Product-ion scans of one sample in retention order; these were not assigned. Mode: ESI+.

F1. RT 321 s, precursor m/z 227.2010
109.1012 93
117.9998 18
133.0979 82
143.9518 90
161.9432 78
162.2008 33
163.9608 30
183.1929 103
209.1715 83
210.1560 123
227.2023 999

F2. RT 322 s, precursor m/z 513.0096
98.9856 69
109.0014 44
155.1100 40
181.1070 32
188.9734 53
206.9805 999
263.1411 32
282.9908 355
284.9883 108
293.1453 39
339.1224 34
358.9974 496
360.0045 59
360.9951 247
362.9898 38
435.0107 328
436.0032 42
437.0012 428
438.0014 42
439.0113 109
511.0126 293
513.0145 460

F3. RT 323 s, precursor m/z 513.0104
97.1054 25
109.0089 40
115.0766 23
183.0958 32
184.1056 27
185.0174 23
188.9657 22
206.9805 999
207.9886 22
282.9884 440
283.9882 34
284.9830 48
358.9981 174
359.9942 27
360.9916 184
361.9891 34
377.2101 22
434.9993 146
437.0042 104
438.0136 25
438.9970 45
511.0052 137

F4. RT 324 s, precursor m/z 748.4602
80.0466 252
97.0627 427
102.0933 276
123.0792 304
158.1168 336
176.1289 999
177.0875 260
177.1416 280
189.1193 332
201.0914 264
228.9594 256
253.1767 260
287.1610 272
311.1249 296
349.2152 252
413.2443 296
417.2368 356
437.2030 384
463.2713 264
535.0023 288
535.9937 288
592.3203 312

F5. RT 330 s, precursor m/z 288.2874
107.0693 152
108.0882 162
151.1018 140
152.9952 110
155.0171 78
163.0685 44
166.1026 176
172.0145 145
179.1032 159
184.1703 159
191.1909 113
192.1875 130
227.2014 95
240.2672 125
247.1275 260
251.1928 127
269.1734 73
269.2068 264
270.2802 309
271.2761 171
288.2848 999

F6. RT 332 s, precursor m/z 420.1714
147.1165 82
184.0744 170
194.1293 117
229.1523 128
245.0694 82
247.1580 183
262.2552 125
263.1482 87
273.1709 156
283.2225 300
317.2039 271
327.2009 76
335.2176 84
355.2714 79
363.1801 122
379.1405 172
379.1615 113
388.1490 128
397.1597 999
398.1608 371
415.1692 332
418.2269 90

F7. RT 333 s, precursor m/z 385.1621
99.0756 45
119.0836 68
121.0947 33
125.0666 51
142.9380 34
151.0988 35
159.0737 39
195.1255 32
207.1465 36
208.2233 37
209.1612 29
211.2070 30
259.0309 37
267.2284 29
271.1689 37
275.0960 29
282.2740 268
283.2701 36
318.1743 43
369.2708 157
370.2802 96
385.1637 999

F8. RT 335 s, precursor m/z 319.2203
105.0612 47
111.0738 161
111.1159 138
121.0975 47
158.1198 153
162.1398 208
178.1256 187
207.0861 34
263.2339 29
271.0808 176
279.1895 145
285.2032 127
299.1878 67
302.2214 114
317.1541 99
319.2186 999

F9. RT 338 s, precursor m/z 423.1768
93.0709 157
187.0315 145
211.1391 141
217.1236 141
229.1384 211
250.1923 148
273.1741 166
291.1632 141
320.2937 200
327.2433 999
329.2538 163
331.2206 136
333.1689 177
343.2228 826
344.2148 184
361.2229 436
362.2289 191
375.2490 134
403.2364 182
405.2718 132
405.3235 204
407.2102 225

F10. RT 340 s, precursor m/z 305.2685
89.0648 284
120.0833 294
125.0921 233
133.0854 66
139.1226 249
151.0931 999
154.9773 259
155.1756 309
164.1060 512
182.1081 183
217.1366 177
230.0769 213
245.1702 289
255.0710 213
262.1526 294
303.3111 314

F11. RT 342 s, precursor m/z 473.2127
125.0971 14
173.1311 17
199.1664 13
222.0210 13
239.1507 92
261.1775 16
305.2151 15
319.1411 14
351.1365 12
353.2614 16
367.1404 13
369.2597 59
386.2335 13
391.2410 13
391.3321 14
393.2627 23
393.3267 19
437.3028 12
453.3568 12
471.1918 19
471.2921 17
473.2167 999

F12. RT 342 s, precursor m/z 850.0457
299.9249 79
308.9388 90
331.1363 66
347.9958 75
348.9604 76
371.2820 62
392.2315 58
393.1408 63
420.0018 59
451.2018 59
451.2319 76
451.2656 90
472.9397 60
473.2125 169
544.9747 89
635.9930 87
655.9521 68
675.8967 58
675.9694 213
808.0038 999
808.9977 290
850.0536 440

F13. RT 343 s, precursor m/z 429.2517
89.0584 31
107.0726 37
133.0847 113
151.0975 23
167.1513 23
177.1066 24
195.1251 242
196.1362 20
243.2339 27
349.2969 999
350.3011 132
351.3053 33

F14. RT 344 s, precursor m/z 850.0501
220.1245 43
229.1620 36
236.9601 48
241.1565 36
305.0944 41
309.1368 39
319.9332 50
371.2703 60
402.3107 37
451.9511 47
471.9600 61
473.2167 192
476.2124 39
501.9459 36
517.2241 46
543.9584 75
563.9606 35
675.9861 103
808.0058 999
808.5998 36
809.0098 155
850.0470 235

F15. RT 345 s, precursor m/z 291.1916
127.0053 257
138.1398 348
141.0962 300
156.0201 51
161.1271 163
164.1518 290
173.1155 152
196.0280 101
215.1771 188
223.1125 279
246.9644 228
275.1588 224
275.1942 221
291.1952 999

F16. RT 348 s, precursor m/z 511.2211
137.0579 120
145.0830 162
149.0911 120
155.0826 148
233.1170 150
233.1977 166
265.1385 169
273.1795 171
291.1958 127
343.1926 146
351.2229 123
370.2188 139
380.3085 162
429.3039 143
431.2578 481
447.3192 127
449.3165 141
465.1479 169
473.2509 125
504.7950 164
509.3458 123
511.2214 999

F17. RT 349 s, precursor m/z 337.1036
85.0269 130
109.1044 121
155.0717 116
165.1226 84
178.1356 153
179.1064 146
195.1103 80
209.0858 128
236.1091 73
237.1561 123
240.1313 94
257.2024 59
273.1443 157
273.1879 68
279.1613 150
279.2355 155
319.2409 68
319.2616 98
329.1019 43
335.1952 98
335.2351 201
337.1072 999

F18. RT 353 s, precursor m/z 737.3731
89.0574 106
99.0429 99
140.0861 157
161.0947 95
177.1149 111
195.0985 107
237.1634 98
341.2655 89
381.1808 540
399.1790 538
399.2689 198
399.3014 96
401.1695 128
451.3154 99
615.3686 128
618.4345 99
657.4767 412
658.4820 269
658.5307 130
733.4293 99
735.4465 125
737.3801 999

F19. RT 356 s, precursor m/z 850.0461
184.0708 20
245.9353 33
299.9299 26
317.9374 28
329.9808 22
359.9449 49
411.9427 32
436.9453 21
471.9648 44
543.9559 21
563.9639 49
583.9739 25
635.9686 24
675.9825 138
695.9911 46
767.5130 79
768.5070 46
808.0005 999
809.0039 135
850.0496 325

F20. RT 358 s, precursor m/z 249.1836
193.1211 295
195.1398 11
208.1365 54
214.8635 39
249.1866 999

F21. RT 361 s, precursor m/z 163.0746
105.0333 278
163.0737 999

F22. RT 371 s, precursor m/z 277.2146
95.0806 666
109.1049 999
110.9785 820
149.0921 500
151.1129 535
153.0987 701
171.1128 559
177.1224 583
183.8278 380
185.2008 178
203.1110 404
205.0826 773
213.0759 392
255.0572 500
259.1942 571
268.1184 547

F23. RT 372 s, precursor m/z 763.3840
95.0489 105
263.1814 80
277.1813 80
283.0219 149
293.2119 91
311.3057 86
365.1357 524
367.2201 77
383.1830 79
399.1333 97
417.2671 132
419.1880 439
420.1800 148
421.2336 999
422.2358 113
423.0976 80
424.2888 83
428.0896 79
483.3648 254
694.0291 88
743.4060 91
761.4532 101

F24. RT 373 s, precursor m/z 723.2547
143.1230 192
151.1181 151
163.0714 173
175.1162 186
183.0921 159
299.1611 165
328.2074 149
357.2359 151
365.1359 999
366.1457 232
375.2491 167
381.1144 818
381.2007 154
382.1111 370
425.2698 149
437.3020 221
527.2391 165
535.3463 157
665.3506 167
705.4653 165
719.4366 265
720.4763 178

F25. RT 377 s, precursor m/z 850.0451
158.1051 68
168.1066 73
173.9924 103
174.1226 83
227.9283 121
245.0171 72
245.9422 81
279.9059 81
284.2645 103
315.9389 86
345.2281 85
402.3610 119
411.2151 84
445.2935 100
529.2072 70
538.0188 84
543.9672 81
583.9755 78
655.9197 83
676.0040 231
808.0054 999
809.0081 318

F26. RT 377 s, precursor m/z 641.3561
137.0600 56
163.1117 100
171.1178 62
173.1351 51
174.0726 50
236.2063 50
242.2765 56
291.2062 54
295.2028 54
301.1825 67
303.2445 53
349.2311 68
361.1717 51
520.0522 70
561.3994 999
562.3980 511
563.3981 65
599.3643 53
638.3934 75
639.3423 85
639.4531 60
641.3619 74

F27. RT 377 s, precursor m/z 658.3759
89.0661 191
175.0971 167
187.1139 150
197.1195 150
227.0906 155
241.1205 298
268.1521 181
287.2593 174
291.2332 167
335.1428 215
337.2029 150
340.1967 157
350.2255 155
369.2180 167
434.3431 203
443.2790 162
491.3157 177
540.2949 155
561.3928 999
562.3755 189
562.4129 191
655.4131 181

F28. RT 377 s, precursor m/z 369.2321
85.1039 46
89.0616 86
107.0708 999
108.0668 54
119.0794 46
176.0277 39
183.2229 38
187.0290 193
201.1591 49
231.1833 36
243.0770 48
247.1364 35
248.2300 36
250.0509 50
263.0422 38
268.2609 64
289.2714 116
322.3018 45
324.3304 45
351.2455 36
367.1812 34
369.2333 38

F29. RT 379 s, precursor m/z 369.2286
107.0681 999
117.0941 239
168.9972 110
189.1058 110
213.0612 151
229.0866 179
231.2110 170
254.2605 176
261.0580 110
268.2724 468
290.2848 123
301.1418 173
311.1412 135
327.2016 148
337.3047 110
349.2227 110
350.2032 261
351.1179 135
353.2664 148
367.2123 314
367.2660 160
367.3698 135

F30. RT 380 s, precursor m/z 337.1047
99.0768 55
133.0884 101
145.0975 86
177.0883 93
201.1297 60
213.0377 83
216.1289 91
223.1342 76
253.0829 55
253.1465 98
271.1046 59
271.2433 55
283.1426 67
291.1253 203
294.2162 106
314.1507 99
315.1669 80
319.2282 63
332.1250 65
335.1795 68
335.2215 125
337.1062 999

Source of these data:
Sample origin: Homo sapiens
Acquired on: maXis
Preparation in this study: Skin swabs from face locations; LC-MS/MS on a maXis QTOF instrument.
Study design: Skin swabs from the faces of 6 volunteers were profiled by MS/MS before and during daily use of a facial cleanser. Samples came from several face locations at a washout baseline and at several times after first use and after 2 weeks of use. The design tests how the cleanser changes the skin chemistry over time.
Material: facial skin swab
Treatment: no cleanser (washout, water only)
Time: end of washout, week 4
Study: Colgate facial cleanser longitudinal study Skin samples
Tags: Facial cleanser, skin, temporal
Accession: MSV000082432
